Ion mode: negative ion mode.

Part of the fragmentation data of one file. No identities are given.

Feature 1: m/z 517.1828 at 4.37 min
{517.1812, 4}
{61.9885, 100}

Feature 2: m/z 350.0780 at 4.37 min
{350.0780, 100}

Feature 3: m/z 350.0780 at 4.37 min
{287.0827, 100}
{260.0717, 13}
{61.9884, 68}

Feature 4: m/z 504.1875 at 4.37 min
{504.1875, 50}
{501.1962, 27}
{500.1926, 100}
{442.1952, 13}
{441.1913, 42}

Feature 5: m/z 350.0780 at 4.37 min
{287.0829, 100}
{260.0717, 12}
{202.0788, 11}
{61.9885, 70}

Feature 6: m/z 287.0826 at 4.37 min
{287.0826, 100}

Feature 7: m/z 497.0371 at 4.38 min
{497.0372, 100}
{404.0027, 2}
{202.0788, 3}
{55.2270, 5}

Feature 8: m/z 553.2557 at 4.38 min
{553.2558, 100}

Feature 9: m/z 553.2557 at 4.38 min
{434.1974, 29}
{175.0276, 100}

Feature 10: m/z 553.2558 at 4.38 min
{553.2563, 17}
{435.2006, 6}
{434.1975, 100}
{422.1971, 7}
{365.1267, 8}
{353.1264, 5}
{202.0788, 4}
{189.0922, 7}
{176.0338, 3}
{175.0276, 80}
{118.0510, 13}

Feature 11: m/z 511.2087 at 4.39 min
{511.2087, 100}

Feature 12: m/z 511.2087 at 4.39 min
{476.1724, 8}
{407.1015, 100}
{363.1117, 17}
{351.1114, 18}
{346.1088, 14}
{318.1147, 7}
{304.1007, 7}
{230.0824, 8}
{202.0788, 20}
{189.0919, 7}
{189.0434, 15}
{176.0345, 13}
{175.0277, 83}
{147.0328, 7}

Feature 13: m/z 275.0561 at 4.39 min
{275.0562, 100}

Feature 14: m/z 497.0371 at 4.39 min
{497.0371, 100}
{404.0025, 3}
{202.0788, 2}
{55.2270, 5}

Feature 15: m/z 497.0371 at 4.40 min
{497.0371, 100}
{282.9837, 54}

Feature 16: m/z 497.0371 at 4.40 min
{497.0377, 100}
{404.0025, 3}
{202.0788, 2}
{55.2270, 5}

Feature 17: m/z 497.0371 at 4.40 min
{497.0377, 100}
{404.0028, 3}
{202.0788, 3}
{55.2270, 5}

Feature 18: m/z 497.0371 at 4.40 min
{497.0377, 100}
{404.0027, 3}
{55.2270, 5}

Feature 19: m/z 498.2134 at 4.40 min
{498.2135, 100}

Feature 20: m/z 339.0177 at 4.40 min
{339.0179, 100}
{259.0614, 71}

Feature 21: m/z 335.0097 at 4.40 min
{335.0096, 100}

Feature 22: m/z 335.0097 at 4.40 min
{335.0097, 100}
{263.0562, 58}
{245.0455, 8}
{223.0613, 23}
{219.0663, 33}
{205.0505, 10}
{204.0429, 8}
{202.0788, 14}
{179.0715, 6}
{175.0401, 23}

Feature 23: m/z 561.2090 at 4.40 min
{561.2091, 100}

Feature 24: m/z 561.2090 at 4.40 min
{202.0788, 4}
{61.9885, 100}

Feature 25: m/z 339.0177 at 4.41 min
{339.0179, 100}
{259.0614, 73}

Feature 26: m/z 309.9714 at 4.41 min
{309.9714, 100}

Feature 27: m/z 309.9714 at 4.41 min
{309.9716, 100}
{202.0788, 8}
{161.9190, 20}
{146.9081, 37}

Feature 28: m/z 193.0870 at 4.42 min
{193.0870, 100}

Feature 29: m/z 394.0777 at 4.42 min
{394.0778, 100}

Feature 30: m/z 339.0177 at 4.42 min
{339.0177, 100}

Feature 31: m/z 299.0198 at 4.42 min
{299.0198, 100}

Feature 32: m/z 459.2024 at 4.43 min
{459.2023, 100}

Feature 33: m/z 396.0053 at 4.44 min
{396.0053, 100}

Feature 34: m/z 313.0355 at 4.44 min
{313.0353, 44}
{269.0455, 100}

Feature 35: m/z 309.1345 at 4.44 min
{309.1345, 100}

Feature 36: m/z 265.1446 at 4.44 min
{265.1445, 100}

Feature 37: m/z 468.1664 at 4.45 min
{468.1664, 100}

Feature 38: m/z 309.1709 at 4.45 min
{309.1712, 100}
{265.1811, 18}
{209.1548, 77}

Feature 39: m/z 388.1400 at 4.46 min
{388.1400, 100}

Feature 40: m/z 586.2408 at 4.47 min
{586.2409, 100}

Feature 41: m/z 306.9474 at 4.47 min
{306.9474, 100}
{262.9576, 32}
{126.9051, 66}

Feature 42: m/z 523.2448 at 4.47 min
{523.2451, 100}

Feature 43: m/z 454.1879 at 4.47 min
{410.1858, 31}
{385.1167, 31}
{368.1139, 76}
{366.1340, 24}
{351.1367, 11}
{299.0437, 41}
{297.0642, 21}
{244.0981, 16}
{233.0932, 24}
{202.0788, 12}
{189.0670, 10}
{176.0352, 14}
{175.0276, 100}
{123.0088, 10}

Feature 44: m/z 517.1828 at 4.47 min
{202.0788, 5}
{61.9884, 100}

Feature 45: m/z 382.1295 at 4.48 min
{382.1295, 100}

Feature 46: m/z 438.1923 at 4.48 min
{438.1920, 100}

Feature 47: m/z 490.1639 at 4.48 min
{490.1639, 100}

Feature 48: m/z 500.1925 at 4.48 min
{500.1926, 100}

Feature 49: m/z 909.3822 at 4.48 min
{909.3821, 100}

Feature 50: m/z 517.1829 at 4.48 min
{517.1829, 62}
{456.1921, 5}
{455.1906, 28}
{454.1874, 100}

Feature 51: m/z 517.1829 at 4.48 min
{517.1813, 3}
{61.9885, 100}

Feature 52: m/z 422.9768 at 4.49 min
{422.9765, 100}
{202.0788, 3}

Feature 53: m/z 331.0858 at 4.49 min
{331.0858, 100}

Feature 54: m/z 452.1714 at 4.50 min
{452.1713, 100}

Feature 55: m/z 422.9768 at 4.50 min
{422.9772, 100}
{202.0788, 2}

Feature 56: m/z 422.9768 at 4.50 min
{422.9768, 100}
{418.9832, 5}
{416.9866, 4}

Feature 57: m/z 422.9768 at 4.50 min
{422.9772, 100}
{248.0149, 1}
{202.0788, 3}
{171.9836, 1}

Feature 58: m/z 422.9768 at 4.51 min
{422.9768, 100}
{202.0788, 3}

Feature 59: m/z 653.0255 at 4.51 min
{653.0258, 100}
{481.0421, 7}
{480.0327, 3}
{479.0266, 7}
{202.0788, 3}
{80.9652, 5}
{79.9574, 15}

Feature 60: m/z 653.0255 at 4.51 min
{653.0258, 100}
{79.9574, 12}

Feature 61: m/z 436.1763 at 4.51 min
{436.1762, 100}
{434.1818, 35}

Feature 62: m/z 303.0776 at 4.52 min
{303.0776, 100}

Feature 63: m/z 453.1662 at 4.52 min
{453.1685, 28}
{410.1860, 100}
{409.1788, 36}
{393.1828, 13}
{391.1681, 10}
{365.1515, 11}
{351.1357, 24}
{336.1246, 6}
{233.0938, 57}
{232.0859, 9}
{189.0674, 10}
{188.0595, 11}
{177.0925, 7}
{175.0280, 6}

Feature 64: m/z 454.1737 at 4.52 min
{454.1738, 100}
{453.1664, 11}

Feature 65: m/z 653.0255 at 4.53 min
{653.0255, 100}
{327.0067, 7}
{326.0090, 77}

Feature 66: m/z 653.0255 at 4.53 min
{653.0264, 100}
{481.0424, 6}
{480.0345, 2}
{479.0273, 7}
{202.0788, 5}
{80.9653, 4}
{79.9575, 14}

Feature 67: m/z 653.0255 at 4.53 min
{653.0254, 100}
{481.0416, 6}
{480.0336, 2}
{479.0262, 7}
{202.0788, 3}
{80.9651, 5}
{79.9573, 14}

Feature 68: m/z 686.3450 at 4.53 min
{686.3451, 100}

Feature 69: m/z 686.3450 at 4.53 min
{686.3475, 100}
{618.2803, 6}
{617.2767, 88}
{441.1910, 7}
{440.1841, 26}
{439.1760, 8}
{352.1200, 6}
{304.1679, 21}
{202.0788, 6}
{178.0517, 4}

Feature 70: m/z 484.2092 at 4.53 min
{484.2093, 100}

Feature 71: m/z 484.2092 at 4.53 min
{352.1423, 27}
{202.0788, 20}
{175.0513, 17}
{61.9884, 100}

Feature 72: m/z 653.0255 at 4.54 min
{653.0256, 100}
{481.0416, 7}
{479.0264, 7}
{202.0788, 3}
{80.9652, 5}
{79.9574, 16}

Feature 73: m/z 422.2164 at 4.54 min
{422.2164, 28}
{421.2132, 100}

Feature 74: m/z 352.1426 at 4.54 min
{352.1426, 100}

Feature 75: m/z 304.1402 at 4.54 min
{241.1445, 100}
{202.0788, 11}
{169.1233, 7}
{61.9884, 13}

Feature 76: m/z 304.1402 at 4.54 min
{241.1446, 100}
{202.0788, 28}
{61.9884, 13}

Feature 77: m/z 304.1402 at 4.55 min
{241.1448, 100}
{202.0788, 9}
{169.1236, 7}
{61.9884, 13}

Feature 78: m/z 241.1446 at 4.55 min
{241.1446, 100}

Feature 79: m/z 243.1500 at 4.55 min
{241.1446, 100}

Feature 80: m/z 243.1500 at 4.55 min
{243.1501, 100}
{202.0788, 4}
{171.1290, 9}
{170.1266, 4}
{169.1232, 5}
{71.0138, 4}

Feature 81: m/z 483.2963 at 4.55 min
{483.2963, 100}

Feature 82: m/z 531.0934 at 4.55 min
{531.0934, 100}

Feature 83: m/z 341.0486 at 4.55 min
{341.0487, 100}

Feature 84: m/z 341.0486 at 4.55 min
{341.0490, 100}
{313.0545, 4}
{285.0591, 2}
{202.0788, 3}
{108.0218, 3}

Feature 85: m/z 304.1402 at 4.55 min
{241.1444, 100}
{202.0788, 11}
{169.1232, 7}
{61.9884, 13}

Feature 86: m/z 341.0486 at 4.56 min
{341.0490, 100}
{313.0542, 4}
{285.0589, 3}
{202.0788, 2}
{108.0217, 3}

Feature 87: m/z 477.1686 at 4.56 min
{477.1686, 100}

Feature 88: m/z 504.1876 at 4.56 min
{61.9885, 100}

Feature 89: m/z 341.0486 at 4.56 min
{341.0486, 100}
{313.0539, 4}
{285.0591, 3}
{202.0788, 4}
{108.0217, 3}

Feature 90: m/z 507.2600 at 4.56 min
{265.1080, 82}
{196.0376, 100}

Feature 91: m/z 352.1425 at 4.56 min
{352.1427, 100}
{336.1242, 4}
{335.1407, 13}
{283.0729, 6}
{175.0515, 41}
{174.0436, 26}
